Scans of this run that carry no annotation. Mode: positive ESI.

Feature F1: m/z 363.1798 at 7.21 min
vs (above 70% of base peak):
363.1782
s (30-70%):
299.1633, 317.1743, 345.1689
m (10-30%):
107.0855, 109.0645, 119.0851, 121.1010, 145.1010, 157.1011, 159.1166, 161.0956, 171.1163, 173.0957, 185.1324, 199.1112, 253.1585, 257.1541, 271.1693, 281.1530, 327.1582, 345.2067

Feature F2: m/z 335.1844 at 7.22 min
vs (above 70% of base peak):
335.1835
s (30-70%):
271.1686, 289.1790, 299.1632, 317.1740
m (10-30%):
93.0697, 107.0852, 109.0645, 119.0852, 121.1009, 133.1007, 135.0803, 145.1005, 159.1168, 161.0956, 187.1112, 229.1214, 243.1373, 257.1531, 289.1430, 317.1368, 317.2138

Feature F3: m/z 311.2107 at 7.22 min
vs (above 70% of base peak):
203.1541
s (30-70%):
311.2117
m (10-30%):
111.0915, 202.1460
w (below 10%):
81.0698, 95.0854, 107.0853, 109.1014, 119.0853, 121.1005, 123.0800, 133.1007, 135.0801, 145.1008, 151.1113, 159.1166, 165.0908, 187.1114, 205.1222, 209.1159, 233.1168, 293.1439

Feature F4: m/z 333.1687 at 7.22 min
vs (above 70% of base peak):
333.1675
s (30-70%):
269.1531, 287.1631, 315.1578
m (10-30%):
93.0696, 107.0853, 109.0646, 119.0852, 131.0855, 133.1009, 143.0854, 145.1007, 157.1009, 159.1160, 173.0959, 209.1325, 213.1271, 227.1428, 241.1587, 297.1473, 297.1841, 315.1949

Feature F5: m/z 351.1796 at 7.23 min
vs (above 70% of base peak):
333.1683, 351.1775
s (30-70%):
107.0854, 119.0853, 133.1008, 135.0802, 159.1165, 187.1116, 259.1692, 269.1524, 273.1475, 287.1632, 305.1736, 315.1577
m (10-30%):
93.0696, 95.0852, 109.0646, 109.1011, 121.1008, 145.1009, 315.2501, 333.2052

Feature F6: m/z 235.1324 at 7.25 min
vs (above 70% of base peak):
179.0698, 235.1316
s (30-70%):
119.0853, 175.0750, 175.1114, 189.1269, 217.1219
m (10-30%):
93.0695, 105.0697, 107.0852, 109.0646, 133.1008, 145.1007, 147.0802, 147.1165, 151.0748, 161.0955, 161.1320, 171.1162, 177.0904, 193.1218, 199.1111

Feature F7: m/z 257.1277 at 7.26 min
vs (above 70% of base peak):
257.1294
s (30-70%):
228.0882, 229.0976, 229.1332, 242.1044
m (10-30%):
200.0935, 212.1069
w (below 10%):
101.0053, 105.0698, 107.0853, 119.0855, 133.1008, 164.0784, 169.1011, 184.1118, 201.1397, 212.2002, 214.1086, 227.0805, 239.1080, 240.1010, 241.0966

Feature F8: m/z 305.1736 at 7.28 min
vs (above 70% of base peak):
173.0957, 305.1733
s (30-70%):
245.1531, 287.1633
m (10-30%):
107.0853, 109.0645, 119.0853, 145.1009, 149.0957, 157.1005, 159.1165, 161.0959, 171.1162, 173.1319, 175.1113, 187.1116, 201.1268, 227.1424, 241.1584, 259.1688, 263.1631, 269.1529

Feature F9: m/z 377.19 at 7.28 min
vs (above 70% of base peak):
377.1938
s (30-70%):
93.0697, 359.1850
m (10-30%):
81.0698, 95.0489, 95.0853, 105.0696, 107.0853, 109.0647, 119.0854, 121.1011, 133.1008, 135.0802, 159.1161, 173.0953, 199.1113, 295.1689, 299.1630, 313.1790, 331.1896, 341.1738, 359.1471

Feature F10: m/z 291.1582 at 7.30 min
vs (above 70% of base peak):
273.1481, 291.1571
s (30-70%):
81.0699, 107.0854, 119.0854, 145.1006, 157.1011, 159.1166, 171.1163, 185.1317, 213.1272, 231.1372, 245.1525, 273.1840
m (10-30%):
95.0853, 109.0645, 109.1008, 121.1010, 131.0853, 133.1008, 157.1218, 255.1367

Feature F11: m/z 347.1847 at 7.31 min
vs (above 70% of base peak):
347.1836
s (30-70%):
273.1841, 283.1684, 329.1738
m (10-30%):
93.0698, 95.0853, 105.0698, 107.0854, 109.0646, 119.0854, 131.0853, 133.1007, 145.1006, 157.1010, 159.1165, 183.1162, 211.1474, 213.1635, 255.1737, 301.1785, 311.1631, 329.2110

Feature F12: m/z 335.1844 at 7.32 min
vs (above 70% of base peak):
317.1736, 335.1838
s (30-70%):
107.0852, 145.1009, 271.1684, 289.1790, 299.1633
m (10-30%):
81.0697, 93.0697, 95.0853, 105.0695, 109.0647, 119.0854, 121.1009, 133.1009, 157.1007, 159.1162, 161.0957, 173.0963, 215.1067, 257.1529, 317.1368

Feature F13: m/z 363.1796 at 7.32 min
vs (above 70% of base peak):
363.1781
s (30-70%):
299.1635, 345.1687
m (10-30%):
93.0699, 95.0854, 107.0855, 119.0854, 133.1006, 135.0802, 145.1009, 157.1010, 159.1163, 171.1163, 173.0956, 239.1431, 243.1373, 257.1532, 271.1688, 281.1531, 317.1742, 327.1583, 345.2061

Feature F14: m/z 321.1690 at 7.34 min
vs (above 70% of base peak):
83.0491, 125.0958
s (30-70%):
107.0853, 141.0907, 303.1579, 321.1682
m (10-30%):
109.0646, 115.0387, 119.0853, 127.0752, 145.1010, 159.1162, 171.1164, 173.1322, 201.1272, 215.1424, 243.1371, 257.1529, 261.1481, 275.1633, 285.1475, 303.1944

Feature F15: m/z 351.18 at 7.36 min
vs (above 70% of base peak):
333.1684, 351.1772
s (30-70%):
95.0853, 107.0854, 109.0645, 109.1008, 119.0854, 121.1009, 123.0801, 133.1006, 135.0802, 145.1010, 159.1166, 171.1160, 259.1684, 287.1632, 305.1732, 315.1576, 315.1942, 333.2049
m (10-30%):
121.0646, 245.1530

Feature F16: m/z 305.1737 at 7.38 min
vs (above 70% of base peak):
305.1735
s (30-70%):
173.0957, 245.1526, 287.1632
m (10-30%):
107.0852, 109.0646, 133.1008, 145.1009, 151.0752, 157.1007, 159.1166, 161.0959, 185.1319, 187.1116, 201.1270, 203.1061, 227.1429, 241.1581, 247.1324, 259.1685, 269.1531, 287.1277

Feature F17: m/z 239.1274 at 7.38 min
vs (above 70% of base peak):
105.0333, 163.0750, 179.1063
s (30-70%):
109.1010, 239.1258
m (10-30%):
83.0854, 93.0697, 95.0853, 107.0853, 109.0646, 111.0803, 119.0853, 125.0959, 133.1008, 151.1115, 153.0905, 161.0958, 181.0858, 193.1222, 197.1165, 207.1011, 221.1168

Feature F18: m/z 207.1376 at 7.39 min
vs (above 70% of base peak):
207.1375
s (30-70%):
107.0853, 121.1009, 147.1167, 149.0959, 165.1270, 189.1270
m (10-30%):
93.0698, 105.0697, 109.0646, 119.0853, 123.0803, 131.0852, 133.1009, 147.0803, 151.0752, 161.0960, 161.1323, 171.1164, 189.0905
w (below 10%):
91.0541, 165.0905

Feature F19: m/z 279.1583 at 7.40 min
vs (above 70% of base peak):
279.1570
s (30-70%):
261.1476
m (10-30%):
93.0697, 95.0853, 107.0854, 119.0855, 121.1010, 133.1009, 135.0802, 145.1011, 149.0232, 159.1166, 161.0955, 173.0962, 173.1324, 177.0909, 187.1113, 201.1273, 215.1427, 219.1374, 233.1534, 243.1373

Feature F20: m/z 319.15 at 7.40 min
vs (above 70% of base peak):
319.1519
s (30-70%):
301.1423, 301.1786
m (10-30%):
107.0853, 109.0646, 119.0853, 133.1010, 145.1009, 157.1010, 159.1163, 171.1166, 175.1112, 185.1324, 199.1109, 213.1272, 227.1426, 255.1373, 259.1689, 273.1480, 273.1841, 283.1682, 301.2150

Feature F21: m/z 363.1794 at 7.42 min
vs (above 70% of base peak):
363.1780
s (30-70%):
299.1631, 317.1740, 327.1582, 345.1685
m (10-30%):
93.0697, 105.0698, 107.0854, 109.0646, 119.0853, 121.1011, 135.0800, 147.0802, 157.1010, 159.1164, 243.1373, 257.1526, 271.1683, 281.1528, 285.1481, 303.1573, 345.2062

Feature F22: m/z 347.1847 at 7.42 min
vs (above 70% of base peak):
347.1836
s (30-70%):
329.1740
m (10-30%):
81.0698, 93.0698, 95.0853, 105.0697, 107.0851, 119.0854, 131.0851, 133.1011, 145.1011, 149.0959, 157.1010, 171.1163, 187.1108, 255.1742, 269.1534, 283.1688, 287.1633, 301.1786, 311.1630, 329.1370

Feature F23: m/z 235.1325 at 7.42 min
vs (above 70% of base peak):
179.0699
s (30-70%):
175.1113, 189.1270, 217.1220, 235.1320
m (10-30%):
83.0492, 105.0696, 119.0853, 123.0801, 133.1009, 147.0798, 147.1165, 149.0960, 151.0750, 161.0958, 161.1321, 171.1166, 175.0751, 177.0905, 193.1218
w (below 10%):
131.0852, 157.1009

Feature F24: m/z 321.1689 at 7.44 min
vs (above 70% of base peak):
321.1683
s (30-70%):
257.1534, 275.1634, 303.1581
m (10-30%):
83.0493, 107.0853, 109.0646, 119.0852, 133.1010, 135.0802, 145.1010, 159.1167, 161.0958, 171.1166, 201.1268, 211.1481, 215.1429, 235.1319, 243.1377, 261.1480, 285.1478, 303.1938

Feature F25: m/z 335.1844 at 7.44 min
vs (above 70% of base peak):
335.1839
s (30-70%):
107.0854, 133.1009, 271.1685, 299.1635, 317.1742
m (10-30%):
93.0697, 105.0697, 109.0648, 119.0854, 135.0802, 143.0853, 145.1009, 157.1009, 159.1166, 161.0956, 171.1165, 187.1112, 243.1377, 257.1536, 289.1790, 317.1371

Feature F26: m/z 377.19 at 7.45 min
vs (above 70% of base peak):
377.1931
m (10-30%):
107.0855, 109.0649, 119.0854, 261.2211, 295.1687, 313.1789, 341.1741, 359.1852
w (below 10%):
95.0490, 95.0853, 105.0699, 109.1011, 133.1010, 135.0802, 137.0959, 145.1013, 149.0959, 157.1013, 161.0958, 171.1167, 173.0958

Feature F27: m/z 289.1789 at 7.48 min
vs (above 70% of base peak):
271.1689, 289.1791
s (30-70%):
149.0958, 213.1271, 231.1376
m (10-30%):
85.0648, 109.0645, 135.0801, 145.1012, 157.1012, 159.1166, 161.0961, 171.1164, 173.0959, 185.1324, 187.1116, 201.1272, 229.1585, 243.1362, 243.1738, 253.1577, 271.1333

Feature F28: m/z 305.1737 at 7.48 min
vs (above 70% of base peak):
305.1733
s (30-70%):
259.1687, 287.1634
m (10-30%):
107.0854, 119.0853, 135.0802, 145.1008, 157.1009, 159.1167, 161.0960, 171.1166, 173.0958, 175.1114, 187.1112, 199.1479, 203.1061, 213.1274, 217.1582, 227.1427, 241.1587, 245.1526, 269.1527

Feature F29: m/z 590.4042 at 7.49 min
vs (above 70% of base peak):
572.3950
s (30-70%):
114.0548, 590.4074
w (below 10%):
81.0699, 91.0541, 93.0696, 95.0490, 95.0853, 96.0441, 105.0699, 109.1009, 111.0433, 117.0698, 119.0853, 121.1006, 131.0850, 133.1011, 135.0803, 145.1010, 147.0800, 149.0958, 554.3831

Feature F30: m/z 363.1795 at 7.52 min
vs (above 70% of base peak):
363.1778
s (30-70%):
299.1633, 345.1689
m (10-30%):
83.0490, 93.0698, 107.0853, 109.0645, 119.0856, 121.1011, 123.0801, 133.1009, 145.1008, 159.1164, 171.1166, 257.1521, 271.1685, 281.1532, 285.1478, 303.1584, 317.1743, 327.1578, 345.2060
